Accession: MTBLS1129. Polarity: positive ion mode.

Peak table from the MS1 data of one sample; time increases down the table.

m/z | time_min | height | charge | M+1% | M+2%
997.568 | 4.07 | 1.5e4 | - | - | -
507.977 | 4.07 | 1.4e4 | - | - | -
512.998 | 4.07 | 1.4e4 | - | - | -
509.995 | 4.07 | 1.1e4 | - | - | -
504.307 | 4.07 | 1.0e4 | - | - | -
507.636 | 4.07 | 8.0e3 | - | - | -
761.218 | 4.07 | 5.5e4 | 2 | 122 | -
609.375 | 4.07 | 4.2e4 | 1 | 49 | -
762.709 | 4.07 | 4.1e4 | - | - | -
614.177 | 4.07 | 3.7e4 | - | - | -
513.655 | 4.07 | 3.3e4 | - | - | -
622.185 | 4.07 | 3.0e4 | - | - | -
614.766 | 4.07 | 3.0e4 | - | - | -
609.174 | 4.07 | 2.8e4 | - | - | -
609.575 | 4.07 | 2.7e4 | - | - | -
765.442 | 4.07 | 2.2e4 | - | - | -
515.312 | 4.07 | 1.7e4 | - | - | -
510.650 | 4.07 | 1.7e4 | - | - | -
511.643 | 4.07 | 1.7e4 | - | - | -
763.943 | 4.07 | 1.6e4 | - | - | -
765.692 | 4.07 | 1.6e4 | - | - | -
503.306 | 4.07 | 1.5e4 | 3 | 89 | -
517.502 | 4.07 | 1.5e4 | - | - | -
614.350 | 4.07 | 1.2e4 | - | - | -
615.151 | 4.07 | 1.2e4 | - | - | -
617.186 | 4.08 | 5.4e4 | - | - | -
520.990 | 4.08 | 4.9e4 | - | - | -
521.822 | 4.08 | 4.4e4 | 3 | 50 | -
618.180 | 4.08 | 4.1e4 | - | - | -
772.975 | 4.08 | 4.1e4 | - | - | -
773.716 | 4.08 | 4.0e4 | - | - | -
622.981 | 4.08 | 3.9e4 | - | - | -
617.385 | 4.08 | 3.8e4 | - | - | -
520.822 | 4.08 | 3.6e4 | 3 | 103 | -
521.654 | 4.08 | 3.4e4 | 2 | 66 | -
612.385 | 4.08 | 3.2e4 | - | - | -
773.464 | 4.08 | 3.2e4 | - | - | -
776.449 | 4.08 | 3.0e4 | - | - | -
518.155 | 4.08 | 2.9e4 | - | - | -
617.977 | 4.08 | 2.8e4 | - | - | -
462.266 | 4.08 | 2.8e4 | - | - | -
528.661 | 4.08 | 2.7e4 | - | - | -
776.196 | 4.08 | 2.6e4 | 2 | 82 | -
616.987 | 4.08 | 2.5e4 | - | - | -
554.246 | 4.08 | 2.4e4 | - | - | -
606.972 | 4.08 | 2.4e4 | - | - | -
762.457 | 4.08 | 2.4e4 | 2 | 117 | -
520.169 | 4.08 | 2.2e4 | 3 | 67 | -
517.986 | 4.08 | 2.1e4 | 3 | 101 | -
520.004 | 4.08 | 2.0e4 | 2 | 72 | -
766.968 | 4.08 | 2.0e4 | - | - | -
601.570 | 4.08 | 2.0e4 | - | - | -
775.939 | 4.08 | 1.8e4 | - | - | -
774.951 | 4.08 | 1.8e4 | - | - | -
625.558 | 4.08 | 1.6e4 | - | - | -
626.562 | 4.08 | 1.5e4 | - | - | -
624.983 | 4.08 | 1.4e4 | - | - | -
627.361 | 4.08 | 1.4e4 | - | - | -
774.698 | 4.08 | 1.4e4 | - | - | -
517.327 | 4.08 | 1.4e4 | - | - | -
618.953 | 4.08 | 1.2e4 | - | - | -
627.556 | 4.08 | 1.2e4 | - | - | -
518.497 | 4.08 | 1.1e4 | - | - | -
625.991 | 4.08 | 5.0e4 | - | - | -
528.990 | 4.08 | 5.0e4 | 3 | 105 | -
784.718 | 4.08 | 4.9e4 | - | - | -
621.194 | 4.08 | 3.9e4 | - | - | -
525.493 | 4.08 | 3.8e4 | - | - | -
527.509 | 4.08 | 3.7e4 | 2 | 51 | -
784.472 | 4.08 | 3.4e4 | 2 | 94 | -
626.784 | 4.08 | 3.2e4 | - | - | -
527.673 | 4.08 | 3.2e4 | 3 | 59 | -
787.458 | 4.08 | 2.8e4 | - | - | -
619.177 | 4.08 | 2.7e4 | - | - | -
529.818 | 4.08 | 2.5e4 | 3 | 131 | -
526.148 | 4.08 | 2.5e4 | - | - | -
632.162 | 4.08 | 2.4e4 | - | - | -
524.668 | 4.08 | 2.3e4 | 3 | 78 | -
520.651 | 4.08 | 2.0e4 | - | - | -
785.951 | 4.08 | 1.9e4 | - | - | -
634.165 | 4.08 | 1.8e4 | - | - | -
521.327 | 4.08 | 1.7e4 | - | - | -
615.976 | 4.08 | 1.7e4 | - | - | -
785.704 | 4.08 | 1.5e4 | 2 | 110 | -
778.231 | 4.08 | 1.4e4 | - | - | -
627.759 | 4.08 | 1.3e4 | - | - | -
794.236 | 4.09 | 5.7e4 | 2 | 139 | -
528.161 | 4.09 | 5.6e4 | 3 | 106 | -
794.990 | 4.09 | 4.3e4 | - | - | -
783.981 | 4.09 | 4.2e4 | - | - | -
635.784 | 4.09 | 4.2e4 | - | - | -
795.728 | 4.09 | 4.1e4 | 2 | 55 | -
534.670 | 4.09 | 4.0e4 | - | - | -
537.323 | 4.09 | 3.5e4 | - | - | -
529.987 | 4.09 | 3.3e4 | - | - | -
798.462 | 4.09 | 3.2e4 | - | - | -
798.206 | 4.09 | 3.1e4 | 2 | 63 | -
787.198 | 4.09 | 3.1e4 | 2 | 63 | -
525.324 | 4.09 | 3.1e4 | 3 | 138 | -
634.366 | 4.09 | 2.9e4 | - | - | -
795.475 | 4.09 | 2.6e4 | 2 | 129 | -
526.320 | 4.09 | 2.5e4 | - | - | -
632.563 | 4.09 | 2.5e4 | - | - | -
623.359 | 4.09 | 2.3e4 | 1 | 52 | -
619.382 | 4.09 | 2.1e4 | - | - | -
786.943 | 4.09 | 2.0e4 | - | - | -
788.987 | 4.09 | 2.0e4 | - | - | -
524.503 | 4.09 | 2.0e4 | 2 | 89 | -
527.334 | 4.09 | 1.9e4 | - | - | -
529.653 | 4.09 | 1.9e4 | - | - | -
632.764 | 4.09 | 1.5e4 | - | - | -
796.715 | 4.09 | 1.4e4 | 2 | 130 | -
636.366 | 4.09 | 1.3e4 | - | - | -
540.165 | 4.09 | 5.7e4 | - | - | -
805.244 | 4.09 | 5.4e4 | 2 | 136 | -
535.011 | 4.09 | 5.3e4 | - | - | -
543.343 | 4.09 | 4.9e4 | - | - | -
534.840 | 4.09 | 4.7e4 | - | - | -
640.592 | 4.09 | 4.3e4 | - | - | -
537.153 | 4.09 | 3.8e4 | 3 | 97 | -
629.998 | 4.09 | 3.5e4 | - | - | -
638.801 | 4.09 | 3.5e4 | - | - | -
533.658 | 4.09 | 3.4e4 | - | - | -
809.213 | 4.09 | 3.2e4 | 2 | 60 | -
640.969 | 4.09 | 3.0e4 | 1 | 49 | 73
648.601 | 4.09 | 2.9e4 | - | - | -
644.391 | 4.09 | 2.8e4 | - | - | -
641.368 | 4.09 | 2.6e4 | - | - | -
627.987 | 4.09 | 2.2e4 | - | - | -
643.167 | 4.09 | 2.1e4 | - | - | -
644.170 | 4.09 | 1.9e4 | - | - | -
633.166 | 4.09 | 1.6e4 | - | - | -
534.008 | 4.09 | 1.3e4 | - | - | -
542.016 | 4.10 | 5.6e4 | 2 | 79 | -
643.601 | 4.10 | 5.5e4 | - | - | -
544.662 | 4.10 | 5.2e4 | 1 | 36 | -
540.011 | 4.10 | 4.8e4 | - | - | -
644.596 | 4.10 | 4.7e4 | - | - | -
532.666 | 4.10 | 4.1e4 | - | - | -
806.732 | 4.10 | 3.9e4 | - | - | -
647.609 | 4.10 | 3.8e4 | - | - | -
540.997 | 4.10 | 3.8e4 | - | - | -
546.843 | 4.10 | 3.7e4 | - | - | -
806.975 | 4.10 | 3.1e4 | - | - | -
539.174 | 4.10 | 3.1e4 | 3 | 145 | -
649.973 | 4.10 | 3.1e4 | - | - | -
809.465 | 4.10 | 3.0e4 | - | - | -
653.201 | 4.10 | 2.6e4 | - | - | -
651.973 | 4.10 | 2.5e4 | 1 | 66 | -
649.770 | 4.10 | 2.3e4 | - | - | -
538.158 | 4.10 | 2.1e4 | 2 | 70 | -
633.589 | 4.10 | 2.0e4 | - | - | -
535.332 | 4.10 | 2.0e4 | - | - | -
624.781 | 4.10 | 1.8e4 | - | - | -
645.369 | 4.10 | 1.8e4 | - | - | -
816.251 | 4.10 | 5.6e4 | 2 | 115 | -
652.409 | 4.10 | 5.4e4 | - | - | -
656.410 | 4.10 | 4.2e4 | - | - | -
546.517 | 4.10 | 4.1e4 | 2 | 76 | -
817.734 | 4.10 | 4.0e4 | - | - | -
658.793 | 4.10 | 3.9e4 | - | - | -
653.398 | 4.10 | 3.7e4 | 1 | 46 | -
548.163 | 4.10 | 3.6e4 | 2 | 59 | -
817.993 | 4.10 | 3.4e4 | - | - | -
820.476 | 4.10 | 3.3e4 | - | - | -
820.223 | 4.10 | 3.1e4 | - | - | -
542.672 | 4.10 | 3.0e4 | - | - | -
660.781 | 4.10 | 2.8e4 | - | - | -
816.009 | 4.10 | 2.5e4 | - | - | -
658.977 | 4.10 | 2.3e4 | - | - | -
660.581 | 4.10 | 2.2e4 | - | - | -
541.657 | 4.10 | 1.9e4 | - | - | -
546.161 | 4.10 | 1.8e4 | - | - | -
555.315 | 4.10 | 1.8e4 | - | - | -
669.382 | 4.10 | 1.8e4 | - | - | -
650.375 | 4.10 | 1.7e4 | - | - | -
810.997 | 4.10 | 1.5e4 | 2 | 123 | -
826.012 | 4.11 | 5.7e4 | 2 | 154 | -
547.337 | 4.11 | 5.6e4 | 3 | 106 | -
554.672 | 4.11 | 5.4e4 | 2 | 70 | -
552.165 | 4.11 | 4.8e4 | 2 | 47 | -
661.416 | 4.11 | 4.3e4 | - | - | -
549.349 | 4.11 | 4.2e4 | 2 | 73 | -
828.006 | 4.11 | 3.9e4 | - | - | -
828.742 | 4.11 | 3.8e4 | - | - | -
667.007 | 4.11 | 3.7e4 | - | - | -
548.335 | 4.11 | 3.7e4 | 3 | 57 | -
662.203 | 4.11 | 3.6e4 | - | - | -
665.218 | 4.11 | 3.3e4 | - | - | -
551.666 | 4.11 | 3.3e4 | 3 | 158 | -
831.226 | 4.11 | 3.0e4 | - | - | -
831.483 | 4.11 | 2.8e4 | - | - | -
667.384 | 4.11 | 2.8e4 | - | - | -
669.584 | 4.11 | 2.7e4 | - | - | -
658.579 | 4.11 | 2.6e4 | - | - | -
553.666 | 4.11 | 1.9e4 | - | - | -
660.002 | 4.11 | 1.8e4 | - | - | -
658.378 | 4.11 | 1.7e4 | - | - | -
838.261 | 4.12 | 4.9e4 | 2 | 135 | -
555.674 | 4.12 | 4.8e4 | - | - | -
670.017 | 4.12 | 4.8e4 | - | - | -
674.043 | 4.12 | 4.4e4 | - | - | -
559.338 | 4.12 | 4.4e4 | 3 | 63 | -
561.181 | 4.12 | 3.9e4 | - | - | -
678.386 | 4.12 | 3.1e4 | - | - | -
842.484 | 4.12 | 2.9e4 | - | - | -
669.787 | 4.12 | 2.9e4 | - | - | -
670.415 | 4.12 | 2.6e4 | - | - | -
679.418 | 4.12 | 2.3e4 | - | - | -
842.233 | 4.12 | 2.3e4 | - | - | -
667.787 | 4.12 | 2.3e4 | - | - | -
553.848 | 4.12 | 2.2e4 | - | - | -
676.590 | 4.12 | 2.1e4 | - | - | -
678.192 | 4.12 | 2.0e4 | - | - | -
562.015 | 4.12 | 5.4e4 | - | - | -
565.530 | 4.12 | 5.0e4 | - | - | -
837.024 | 4.12 | 4.8e4 | - | - | -
569.176 | 4.12 | 4.4e4 | - | - | -
678.822 | 4.12 | 4.3e4 | - | - | -
849.266 | 4.12 | 4.3e4 | 2 | 140 | -
568.532 | 4.12 | 4.2e4 | - | - | -
582.690 | 4.12 | 4.2e4 | 2 | 104 | -
563.174 | 4.12 | 4.2e4 | - | - | -
563.010 | 4.12 | 4.1e4 | - | - | -
572.854 | 4.12 | 3.9e4 | - | - | -
570.172 | 4.12 | 3.7e4 | 2 | 81 | -
839.747 | 4.12 | 3.4e4 | - | - | -
560.165 | 4.12 | 3.2e4 | 2 | 81 | -
678.591 | 4.12 | 3.0e4 | - | - | -
671.209 | 4.12 | 3.0e4 | - | - | -
676.393 | 4.12 | 2.9e4 | - | - | -
685.395 | 4.12 | 2.8e4 | - | - | -
840.004 | 4.12 | 2.7e4 | - | - | -
679.595 | 4.12 | 2.4e4 | - | - | -
563.669 | 4.12 | 2.1e4 | - | - | -
855.523 | 4.12 | 2.1e4 | - | - | -
811.492 | 4.12 | 1.5e4 | - | - | -
573.519 | 4.13 | 5.5e4 | - | - | -
573.677 | 4.13 | 5.2e4 | 3 | 128 | -
684.618 | 4.13 | 4.7e4 | - | - | -
848.022 | 4.13 | 4.4e4 | - | - | -
569.349 | 4.13 | 4.4e4 | 3 | 157 | -
679.024 | 4.13 | 3.5e4 | - | - | -
850.018 | 4.13 | 3.2e4 | - | - | -
850.753 | 4.13 | 3.2e4 | - | - | -
691.634 | 4.13 | 3.1e4 | - | - | -
583.836 | 4.13 | 3.1e4 | - | - | -
687.195 | 4.13 | 2.9e4 | - | - | -
688.819 | 4.13 | 2.9e4 | - | - | -
701.429 | 4.13 | 2.7e4 | - | - | -
692.625 | 4.13 | 2.6e4 | - | - | -
576.537 | 4.13 | 2.6e4 | - | - | -
577.535 | 4.13 | 2.5e4 | - | - | -
672.016 | 4.13 | 2.4e4 | - | - | -
853.240 | 4.13 | 2.3e4 | - | - | -
570.031 | 4.13 | 2.1e4 | - | - | -
686.997 | 4.13 | 2.0e4 | - | - | -
581.834 | 4.13 | 2.0e4 | - | - | -
577.682 | 4.13 | 5.6e4 | - | - | -
692.819 | 4.13 | 5.3e4 | - | - | -
583.361 | 4.13 | 4.4e4 | - | - | -
693.423 | 4.13 | 4.3e4 | - | - | -
860.272 | 4.13 | 4.3e4 | 2 | 135 | -
590.866 | 4.13 | 4.3e4 | - | - | -
859.035 | 4.13 | 4.2e4 | - | - | -
581.037 | 4.13 | 4.0e4 | - | - | -
682.826 | 4.13 | 3.7e4 | - | - | -
590.190 | 4.13 | 3.4e4 | - | - | -
575.183 | 4.13 | 3.2e4 | - | - | -
579.385 | 4.13 | 3.2e4 | - | - | -
695.999 | 4.13 | 3.1e4 | - | - | -
700.442 | 4.13 | 2.8e4 | - | - | -
864.502 | 4.13 | 2.2e4 | - | - | -
696.198 | 4.13 | 2.2e4 | - | - | -
584.024 | 4.14 | 5.7e4 | - | - | -
700.239 | 4.14 | 5.6e4 | - | - | -
581.681 | 4.14 | 4.3e4 | 2 | 86 | -
585.185 | 4.14 | 4.2e4 | 2 | 65 | -
588.522 | 4.14 | 4.1e4 | - | - | -
871.281 | 4.14 | 4.0e4 | 2 | 136 | -
696.431 | 4.14 | 4.0e4 | - | - | -
870.037 | 4.14 | 3.7e4 | 2 | 170 | -
584.685 | 4.14 | 3.4e4 | - | - | -
702.228 | 4.14 | 3.3e4 | - | - | -
697.425 | 4.14 | 3.2e4 | - | - | -
704.805 | 4.14 | 2.9e4 | - | - | -
706.227 | 4.14 | 2.6e4 | - | - | -
705.438 | 4.14 | 2.4e4 | - | - | -
705.005 | 4.14 | 2.4e4 | - | - | -
585.835 | 4.14 | 2.4e4 | - | - | -
584.835 | 4.14 | 2.3e4 | - | - | -
702.606 | 4.14 | 2.2e4 | - | - | -
872.518 | 4.14 | 2.2e4 | - | - | -
503.313 | 4.14 | 2.1e4 | - | - | -
589.337 | 4.14 | 1.8e4 | - | - | -
309.192 | 4.14 | 1.6e4 | - | - | -
710.043 | 4.14 | 5.5e4 | - | - | -
882.538 | 4.14 | 5.4e4 | - | - | -
708.444 | 4.14 | 5.2e4 | - | - | -
881.048 | 4.14 | 3.6e4 | 2 | 167 | -
593.187 | 4.14 | 3.4e4 | - | - | -
582.355 | 4.14 | 3.3e4 | - | - | -
718.051 | 4.14 | 2.8e4 | - | - | -
599.344 | 4.14 | 2.6e4 | - | - | -
713.806 | 4.14 | 2.5e4 | - | - | -
265.163 | 4.14 | 2.5e4 | - | - | -
243.152 | 4.14 | 2.4e4 | - | - | -
711.412 | 4.14 | 2.3e4 | - | - | -
596.692 | 4.14 | 2.2e4 | - | - | -
605.844 | 4.14 | 2.0e4 | - | - | -
133.085 | 4.14 | 1.9e4 | - | - | -
598.863 | 4.15 | 5.3e4 | - | - | -
599.694 | 4.15 | 5.3e4 | - | - | -
719.635 | 4.15 | 5.2e4 | - | - | -
603.196 | 4.15 | 5.0e4 | 3 | 91 | -
605.378 | 4.15 | 4.9e4 | 3 | 111 | -
727.653 | 4.15 | 4.8e4 | - | - | -
592.361 | 4.15 | 4.6e4 | 3 | 86 | -
717.248 | 4.15 | 4.5e4 | - | - | -
594.872 | 4.15 | 3.9e4 | - | - | -
592.190 | 4.15 | 3.7e4 | 2 | 106 | -
595.842 | 4.15 | 3.6e4 | 2 | 69 | -
603.364 | 4.15 | 3.6e4 | 3 | 96 | -
893.292 | 4.15 | 3.3e4 | 2 | 138 | -
597.693 | 4.15 | 3.1e4 | - | - | -
719.837 | 4.15 | 3.1e4 | - | - | -
713.609 | 4.15 | 3.1e4 | - | - | -
612.201 | 4.15 | 2.8e4 | - | - | -
221.138 | 4.15 | 2.7e4 | - | - | -
722.615 | 4.15 | 2.4e4 | - | - | -
722.412 | 4.15 | 2.4e4 | - | - | -
177.112 | 4.15 | 2.4e4 | - | - | -
604.344 | 4.15 | 2.3e4 | - | - | -
886.515 | 4.15 | 2.1e4 | - | - | -
606.846 | 4.15 | 1.9e4 | - | - | -
199.126 | 4.15 | 1.5e4 | - | - | -
605.554 | 4.15 | 5.6e4 | 1 | 63 | -
727.050 | 4.15 | 5.6e4 | - | - | -
903.559 | 4.15 | 5.6e4 | - | - | -
903.310 | 4.15 | 5.3e4 | 2 | 68 | -
609.555 | 4.15 | 5.1e4 | - | - | -
612.878 | 4.15 | 4.6e4 | - | - | -
726.055 | 4.15 | 4.4e4 | - | - | -
904.549 | 4.15 | 4.3e4 | - | - | -
605.202 | 4.15 | 3.9e4 | - | - | -
904.301 | 4.15 | 3.5e4 | 2 | 128 | -
728.043 | 4.15 | 3.3e4 | - | - | -
604.192 | 4.15 | 3.2e4 | - | - | -
903.055 | 4.15 | 3.0e4 | - | - | -
610.868 | 4.15 | 2.9e4 | - | - | -
892.052 | 4.15 | 2.9e4 | - | - | -
731.423 | 4.15 | 2.7e4 | - | - | -
524.611 | 4.15 | 2.2e4 | - | - | -
613.544 | 4.16 | 5.6e4 | - | - | -
914.313 | 4.16 | 5.4e4 | 2 | 68 | -
735.852 | 4.16 | 5.2e4 | 1 | 65 | -
914.565 | 4.16 | 4.7e4 | - | - | -
613.057 | 4.16 | 4.6e4 | - | - | -
735.460 | 4.16 | 4.6e4 | - | - | -
615.391 | 4.16 | 4.6e4 | - | - | -
734.861 | 4.16 | 3.9e4 | - | - | -
613.202 | 4.16 | 3.9e4 | - | - | -
915.557 | 4.16 | 3.6e4 | 2 | 62 | -
531.758 | 4.16 | 3.6e4 | - | - | -
530.909 | 4.16 | 3.4e4 | - | - | -
607.039 | 4.16 | 3.4e4 | - | - | -
614.555 | 4.16 | 3.3e4 | - | - | -
612.560 | 4.16 | 3.2e4 | - | - | -
525.323 | 4.16 | 3.1e4 | - | - | -
607.196 | 4.16 | 3.0e4 | - | - | -
915.309 | 4.16 | 2.7e4 | 2 | 155 | -
600.046 | 4.16 | 2.5e4 | - | - | -
243.149 | 4.16 | 2.0e4 | - | - | -
736.448 | 4.16 | 5.0e4 | 1 | 59 | -
624.881 | 4.16 | 5.0e4 | 3 | 103 | -
745.259 | 4.16 | 4.9e4 | - | - | -
620.706 | 4.16 | 4.9e4 | 2 | 89 | -
925.324 | 4.16 | 4.7e4 | 2 | 70 | -
744.661 | 4.16 | 4.5e4 | - | - | -
618.203 | 4.16 | 4.5e4 | - | - | -
746.053 | 4.16 | 4.5e4 | - | - | -
543.626 | 4.16 | 4.1e4 | - | - | -
537.911 | 4.16 | 4.1e4 | - | - | -
619.209 | 4.16 | 4.0e4 | 2 | 66 | -
926.563 | 4.16 | 3.9e4 | - | - | -
744.266 | 4.16 | 3.9e4 | - | - | -
627.392 | 4.16 | 3.9e4 | - | - | -
617.710 | 4.16 | 3.8e4 | - | - | -
537.196 | 4.16 | 3.3e4 | - | - | -
538.612 | 4.16 | 3.3e4 | - | - | -
745.655 | 4.16 | 3.2e4 | - | - | -
625.708 | 4.16 | 3.2e4 | 2 | 88 | -
538.757 | 4.16 | 2.9e4 | - | - | -
926.316 | 4.16 | 2.7e4 | 2 | 145 | -
541.762 | 4.16 | 2.5e4 | - | - | -
627.863 | 4.16 | 2.4e4 | - | - | -
925.069 | 4.16 | 2.4e4 | - | - | -
633.366 | 4.16 | 1.8e4 | - | - | -
767.472 | 4.16 | 1.7e4 | - | - | -
627.566 | 4.17 | 5.6e4 | 1 | 59 | -
